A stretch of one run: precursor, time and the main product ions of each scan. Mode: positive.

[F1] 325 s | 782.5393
107.079 (0.150)
245.124 (0.125)
297.247 (0.142)
340.678 (0.125)
368.256 (0.193)
368.312 (1.000)
368.955 (0.131)
369.316 (0.196)
370.319 (0.292)
390.305 (0.142)
422.215 (0.125)
437.192 (0.422)
438.193 (0.191)
452.831 (0.153)
454.174 (0.131)
455.180 (0.144)
476.264 (0.139)
543.526 (0.183)
673.406 (0.144)
699.942 (0.125)
703.430 (0.158)
764.425 (0.155)

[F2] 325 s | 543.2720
104.099 (0.301)
119.081 (0.212)
127.066 (0.353)
136.080 (0.179)
172.132 (0.170)
177.107 (0.154)
184.066 (0.157)
186.128 (0.176)
199.965 (0.147)
233.157 (0.154)
247.200 (0.147)
250.046 (0.170)
326.302 (0.192)
410.818 (0.179)
434.747 (0.167)
435.776 (0.167)
437.190 (1.000)
438.189 (0.282)
439.197 (0.167)
483.254 (0.147)
485.263 (0.256)
505.235 (0.154)

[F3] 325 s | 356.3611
93.065 (0.675)
105.032 (1.000)
106.079 (0.738)
119.079 (0.488)
120.093 (0.550)
183.066 (0.462)
193.001 (0.488)
202.964 (0.500)
219.020 (0.750)
248.077 (0.550)
268.981 (0.613)
295.322 (0.700)
326.366 (0.363)
336.321 (0.550)
338.344 (0.775)
340.369 (0.825)
354.337 (0.400)

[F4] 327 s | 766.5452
191.773 (0.061)
228.951 (0.062)
248.152 (0.082)
265.158 (0.056)
288.973 (0.065)
327.936 (0.067)
350.837 (0.077)
351.191 (0.060)
353.162 (0.058)
355.360 (0.062)
356.338 (0.057)
373.172 (0.066)
415.218 (0.060)
437.191 (1.000)
438.192 (0.129)
440.286 (0.066)
453.171 (0.131)
455.214 (0.077)
459.175 (0.058)
644.255 (0.069)
682.223 (0.068)
722.374 (0.063)

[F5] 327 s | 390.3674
148.953 (0.209)
150.023 (0.200)
190.143 (0.196)
195.099 (0.222)
196.146 (0.262)
203.049 (0.182)
210.014 (0.302)
240.261 (0.182)
250.081 (0.231)
251.104 (0.182)
258.977 (0.262)
261.970 (0.276)
276.096 (0.240)
284.289 (0.436)
285.295 (0.187)
310.905 (0.218)
324.845 (0.249)
326.334 (0.213)
328.312 (1.000)
329.323 (0.262)
332.200 (0.187)
337.199 (0.289)

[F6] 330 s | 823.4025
128.838 (0.151)
148.056 (0.087)
172.964 (0.121)
276.096 (0.087)
353.379 (0.098)
367.151 (0.105)
380.118 (0.080)
387.191 (0.087)
395.183 (0.091)
406.134 (0.083)
409.284 (0.083)
412.377 (0.085)
435.872 (0.082)
437.191 (1.000)
438.195 (0.389)
439.195 (0.108)
449.282 (0.099)
470.305 (0.089)
522.140 (0.096)
623.101 (0.099)
625.243 (0.096)
626.263 (0.089)

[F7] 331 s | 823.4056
119.079 (0.395)
178.106 (0.306)
184.066 (0.306)
187.069 (0.299)
196.971 (0.299)
208.101 (0.313)
217.137 (0.299)
367.150 (0.381)
374.248 (0.306)
408.177 (0.292)
408.241 (0.408)
412.335 (0.292)
437.189 (1.000)
438.199 (0.551)
445.184 (0.381)
486.865 (0.279)
501.290 (0.313)
560.225 (0.292)
629.074 (0.292)
692.948 (0.320)
713.120 (0.313)
809.410 (0.401)

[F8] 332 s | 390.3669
91.049 (0.183)
112.075 (0.218)
112.125 (0.197)
132.096 (0.271)
135.978 (0.205)
146.114 (0.271)
149.011 (0.245)
152.072 (0.210)
161.050 (0.197)
207.031 (0.314)
233.087 (0.210)
240.255 (0.175)
241.265 (0.218)
259.003 (0.231)
266.108 (0.236)
284.290 (1.000)
284.717 (0.170)
285.298 (0.245)
300.280 (0.227)
315.160 (0.218)
328.319 (0.716)
329.322 (0.633)

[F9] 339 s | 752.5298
104.047 (0.041)
116.057 (0.042)
136.066 (0.072)
216.135 (0.041)
226.036 (0.042)
247.115 (0.054)
338.298 (0.145)
339.299 (0.050)
428.422 (0.043)
437.190 (1.000)
438.196 (0.249)
438.263 (0.041)
439.191 (0.070)
481.287 (0.045)
511.087 (0.040)

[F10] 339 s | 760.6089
71.906 (0.112)
104.100 (0.146)
179.007 (0.122)
184.066 (1.000)
185.068 (0.117)
188.142 (0.124)
229.124 (0.117)
247.109 (0.110)
260.268 (0.115)
274.098 (0.110)
318.183 (0.148)
347.278 (0.119)
349.174 (0.117)
366.148 (0.115)
437.187 (0.482)
437.235 (0.112)
457.678 (0.148)
479.547 (0.136)
493.166 (0.124)
551.481 (0.110)
561.143 (0.129)
642.911 (0.134)

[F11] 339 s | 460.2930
103.976 (0.303)
119.075 (0.254)
145.054 (0.229)
157.028 (0.333)
176.986 (1.000)
186.079 (0.293)
192.968 (0.224)
222.223 (0.289)
229.064 (0.293)
238.971 (0.323)
279.926 (0.229)
291.284 (0.219)
292.294 (0.254)
293.045 (0.234)
315.174 (0.224)
356.350 (0.393)
417.229 (0.866)
418.229 (0.244)
419.252 (0.219)
446.288 (0.279)
452.204 (0.229)
458.406 (0.219)

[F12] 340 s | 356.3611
106.076 (0.374)
119.077 (0.412)
120.049 (0.313)
128.062 (0.466)
161.015 (0.374)
172.948 (0.351)
232.923 (0.389)
274.102 (0.313)
282.904 (0.359)
296.289 (0.366)
298.310 (0.428)
312.316 (0.435)
313.206 (0.420)
324.320 (1.000)
328.169 (0.305)
336.307 (0.344)
336.350 (0.366)
338.342 (0.313)
339.343 (0.359)
339.378 (0.313)
341.232 (0.328)
354.329 (0.679)

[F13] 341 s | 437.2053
97.092 (0.112)
113.063 (0.064)
135.074 (0.062)
155.005 (0.203)
159.175 (0.061)
177.051 (0.072)
184.066 (0.062)
217.070 (0.063)
240.919 (0.061)
245.932 (0.062)
253.141 (0.074)
266.279 (1.000)
267.280 (0.164)
284.290 (0.190)
288.878 (0.064)
303.121 (0.239)
304.113 (0.122)
321.279 (0.064)
364.256 (0.213)
365.256 (0.068)
379.772 (0.069)
420.284 (0.103)

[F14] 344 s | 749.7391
338.298 (0.215)
339.303 (0.049)
437.191 (1.000)
438.194 (0.225)
439.203 (0.048)

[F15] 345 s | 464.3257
102.045 (0.226)
119.077 (0.251)
136.923 (0.208)
144.018 (0.204)
158.974 (0.204)
194.993 (0.264)
210.215 (0.200)
222.892 (0.230)
237.255 (0.187)
259.951 (0.268)
276.710 (0.196)
292.298 (1.000)
293.298 (0.255)
319.189 (0.213)
323.937 (0.200)
325.267 (0.404)
327.283 (0.192)
337.158 (0.268)
377.198 (0.221)
395.281 (0.217)
419.263 (0.379)
421.769 (0.221)

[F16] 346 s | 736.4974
128.989 (0.058)
184.068 (0.557)
185.072 (0.058)
191.140 (0.061)
198.112 (0.058)
303.897 (0.063)
323.215 (0.067)
325.231 (0.066)
339.306 (0.063)
361.269 (0.065)
363.666 (0.075)
364.148 (0.088)
380.882 (0.061)
387.241 (0.060)
413.508 (0.067)
437.191 (1.000)
437.260 (0.058)
438.194 (0.287)
439.199 (0.057)
465.226 (0.057)
519.334 (0.057)
596.133 (0.068)

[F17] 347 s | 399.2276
98.087 (0.267)
103.045 (0.257)
119.042 (0.283)
119.079 (0.321)
144.069 (0.262)
145.011 (0.241)
164.133 (0.321)
171.033 (0.246)
189.811 (0.262)
195.957 (0.267)
228.962 (0.241)
294.881 (0.241)
297.291 (0.364)
314.878 (0.230)
316.108 (0.214)
335.137 (0.246)
338.229 (0.241)
338.335 (1.000)
340.219 (0.289)
382.320 (0.246)
382.370 (0.230)
383.367 (0.230)

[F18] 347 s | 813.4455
49.937 (0.131)
87.979 (0.113)
166.078 (0.138)
174.056 (0.108)
184.067 (0.696)
313.173 (0.127)
383.835 (0.117)
396.341 (0.542)
397.347 (0.122)
398.718 (0.111)
399.219 (0.567)
399.254 (0.115)
401.210 (0.237)
437.187 (1.000)
438.190 (0.200)
444.256 (0.129)
481.270 (0.120)
487.136 (0.129)
589.101 (0.159)
627.283 (0.122)
657.058 (0.113)
682.201 (0.113)

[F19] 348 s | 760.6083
181.009 (0.067)
184.068 (1.000)
185.070 (0.125)
204.082 (0.084)
216.917 (0.060)
246.100 (0.069)
284.120 (0.067)
343.212 (0.076)
396.346 (0.064)
437.192 (0.181)
437.235 (0.076)
438.193 (0.103)
439.205 (0.069)
483.254 (0.071)
509.753 (0.091)
521.467 (0.065)
577.516 (0.061)
579.253 (0.069)
587.180 (0.075)
703.462 (0.065)
704.734 (0.063)
706.997 (0.069)

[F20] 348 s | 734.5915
103.870 (0.058)
148.957 (0.053)
184.067 (1.000)
184.095 (0.065)
185.077 (0.069)
316.311 (0.098)
317.327 (0.107)
338.301 (0.055)
342.211 (0.048)
415.748 (0.061)
419.180 (0.091)
421.218 (0.052)
437.191 (0.415)
438.195 (0.092)
440.190 (0.046)
499.242 (0.061)
511.425 (0.065)
525.737 (0.053)
567.761 (0.048)
583.224 (0.059)
590.565 (0.051)
691.236 (0.057)

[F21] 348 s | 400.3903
118.063 (0.339)
119.038 (0.264)
130.085 (0.350)
143.084 (0.328)
160.997 (0.312)
164.011 (0.301)
167.039 (0.264)
169.045 (0.253)
245.190 (0.366)
296.314 (0.376)
297.305 (0.290)
313.319 (0.253)
336.324 (0.296)
338.344 (1.000)
339.222 (0.264)
339.368 (0.253)
340.353 (0.473)
342.258 (0.247)
353.161 (0.247)
379.260 (0.247)
382.364 (0.446)
395.748 (0.312)

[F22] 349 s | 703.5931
148.055 (0.101)
184.068 (1.000)
185.072 (0.151)
291.012 (0.094)
293.199 (0.121)
337.268 (0.283)
338.297 (0.103)
339.310 (0.112)
365.261 (0.107)
367.272 (0.105)
387.100 (0.096)
391.178 (0.112)
422.227 (0.127)
437.194 (0.134)
437.239 (0.154)
447.260 (0.103)
451.215 (0.096)
526.449 (0.096)
587.243 (0.103)
589.120 (0.101)
616.117 (0.101)
632.166 (0.127)

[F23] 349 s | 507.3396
104.098 (0.375)
167.981 (0.324)
184.067 (1.000)
185.123 (0.331)
272.004 (0.404)
272.205 (0.375)
300.241 (0.346)
320.114 (0.338)
338.294 (0.338)
339.276 (0.382)
340.285 (0.360)
346.278 (0.485)
352.044 (0.360)
380.230 (0.434)
388.165 (0.338)
397.995 (0.331)
419.203 (0.375)
422.243 (0.382)
437.202 (0.610)
446.322 (0.353)
447.226 (0.353)
476.211 (0.338)

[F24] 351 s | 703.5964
119.079 (0.093)
124.991 (0.085)
129.090 (0.103)
184.067 (1.000)
185.070 (0.124)
204.096 (0.080)
245.121 (0.083)
262.217 (0.082)
272.306 (0.116)
289.205 (0.091)
337.270 (0.077)
364.279 (0.083)
370.677 (0.080)
380.361 (0.086)
407.714 (0.103)
425.685 (0.078)
437.191 (0.163)
506.138 (0.096)
547.103 (0.078)
563.497 (0.078)
623.373 (0.088)
627.463 (0.078)

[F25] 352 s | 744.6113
76.968 (0.158)
104.098 (0.136)
164.000 (0.151)
177.899 (0.170)
184.067 (1.000)
185.071 (0.203)
286.092 (0.182)
315.189 (0.161)
335.155 (0.136)
347.921 (0.155)
352.319 (0.164)
364.878 (0.170)
387.335 (0.182)
427.320 (0.194)
437.189 (0.218)
438.196 (0.297)
475.253 (0.182)
479.360 (0.221)
482.266 (0.142)
486.658 (0.182)
574.279 (0.136)
671.116 (0.146)

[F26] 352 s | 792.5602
173.016 (0.138)
184.074 (0.128)
211.114 (0.133)
233.184 (0.148)
235.127 (0.171)
353.300 (0.125)
375.247 (0.141)
376.322 (0.130)
378.238 (0.164)
378.327 (0.576)
380.347 (0.199)
437.194 (1.000)
437.252 (0.125)
438.196 (0.202)
439.193 (0.135)
524.306 (0.153)
550.954 (0.130)
556.863 (0.146)
604.530 (0.141)
605.539 (0.135)
690.180 (0.138)
711.824 (0.141)

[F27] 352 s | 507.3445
97.096 (0.545)
104.100 (1.000)
119.079 (0.463)
146.973 (0.463)
156.070 (0.521)
156.979 (0.380)
184.067 (0.545)
236.061 (0.480)
237.936 (0.380)
238.974 (0.488)
258.894 (0.389)
298.070 (0.438)
313.281 (0.455)
334.784 (0.405)
343.304 (0.455)
361.178 (0.397)
370.853 (0.405)
437.185 (0.455)
445.262 (0.389)
452.184 (0.463)
469.148 (0.413)
487.097 (0.521)

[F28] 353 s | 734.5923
101.053 (0.076)
104.098 (0.079)
184.068 (1.000)
185.070 (0.156)
270.147 (0.079)
299.918 (0.088)
339.031 (0.076)
360.894 (0.087)
371.060 (0.088)
387.331 (0.076)
388.993 (0.076)
414.172 (0.085)
437.190 (0.260)
438.195 (0.138)
457.194 (0.082)
459.144 (0.082)
480.812 (0.082)
545.281 (0.090)
555.071 (0.132)
582.341 (0.077)
685.938 (0.102)
707.113 (0.081)

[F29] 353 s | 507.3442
104.099 (0.427)
133.102 (0.303)
184.066 (1.000)
194.999 (0.275)
199.091 (0.242)
233.032 (0.232)
234.091 (0.270)
240.962 (0.237)
259.108 (0.228)
281.297 (0.213)
321.083 (0.299)
342.303 (0.228)
347.153 (0.242)
356.726 (0.232)
361.821 (0.213)
423.010 (0.313)
433.147 (0.246)
437.194 (0.223)
447.222 (0.265)
477.781 (0.213)
504.328 (0.223)
504.364 (0.218)

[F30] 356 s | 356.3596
102.082 (0.396)
106.081 (0.436)
109.093 (0.376)
113.052 (0.362)
124.998 (0.329)
136.922 (0.423)
154.934 (0.456)
158.147 (0.342)
212.203 (0.382)
234.986 (0.309)
271.126 (0.436)
289.298 (0.382)
294.307 (0.349)
296.294 (0.832)
297.281 (0.316)
297.308 (0.302)
312.321 (0.550)
336.328 (0.342)
337.328 (0.336)
338.344 (1.000)
339.332 (0.302)
354.335 (0.899)

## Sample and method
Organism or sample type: Homo sapiens
Mass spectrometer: maXis
Material: sputum
Clinical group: cystic fibrosis
Extract: ethyl acetate then methanol
Method: maXis qTOF, positive mode
Data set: 4y longitudinal
Tags: cystic fibrosis, sputum
